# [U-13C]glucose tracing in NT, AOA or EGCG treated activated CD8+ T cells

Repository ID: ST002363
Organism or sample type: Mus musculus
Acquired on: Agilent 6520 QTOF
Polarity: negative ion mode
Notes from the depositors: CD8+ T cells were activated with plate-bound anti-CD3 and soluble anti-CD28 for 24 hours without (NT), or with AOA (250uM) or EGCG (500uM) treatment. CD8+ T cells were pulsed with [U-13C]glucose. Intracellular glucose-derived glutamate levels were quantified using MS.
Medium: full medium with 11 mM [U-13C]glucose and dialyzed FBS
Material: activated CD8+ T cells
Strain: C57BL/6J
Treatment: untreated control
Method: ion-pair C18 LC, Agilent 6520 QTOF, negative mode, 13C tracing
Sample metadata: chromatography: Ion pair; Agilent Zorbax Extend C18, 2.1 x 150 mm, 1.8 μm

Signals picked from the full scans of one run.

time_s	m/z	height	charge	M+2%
85	483.012	1.4e3	-	-
85	411.010	1.4e3	-	-
85	292.997	1.4e3	-	-
85	443.005	1.4e3	-	-
85	481.002	1.3e3	-	-
85	361.001	2.5e3	1	64
85	346.178	2.1e3	1	-
85	391.002	2.1e3	-	-
85	415.009	1.7e3	-	-
85	455.008	1.7e3	-	-
85	337.011	1.6e3	-	-
85	387.014	1.6e3	1	-
85	417.009	1.6e3	-	-
85	469.009	1.5e3	-	-
85	447.014	1.4e3	-	-
85	427.007	1.4e3	-	-
85	495.017	1.3e3	-	-
85	371.016	1.9e3	-	-
86	355.285	1.6e3	-	-
86	187.098	1.4e3	-	-
86	171.103	2.5e3	-	-
87	105.991	1.6e3	-	-
87	255.233	4.4e3	1	-
88	145.050	1.3e3	-	-
88	313.238	2.3e3	-	-
88	261.134	1.3e3	-	-
89	269.212	2.4e3	-	-
89	395.007	1.7e3	-	-
89	213.005	1.3e3	-	-
90	238.988	2.5e3	-	-
90	264.999	2.1e3	-	-
90	348.869	1.3e3	-	-
90	417.011	2.0e3	-	-
90	421.009	1.9e3	-	-
90	465.017	1.6e3	-	-
90	493.015	1.4e3	-	-
90	321.009	2.2e3	-	-
90	505.010	1.9e3	-	-
90	377.006	1.9e3	-	-
90	447.017	1.8e3	-	-
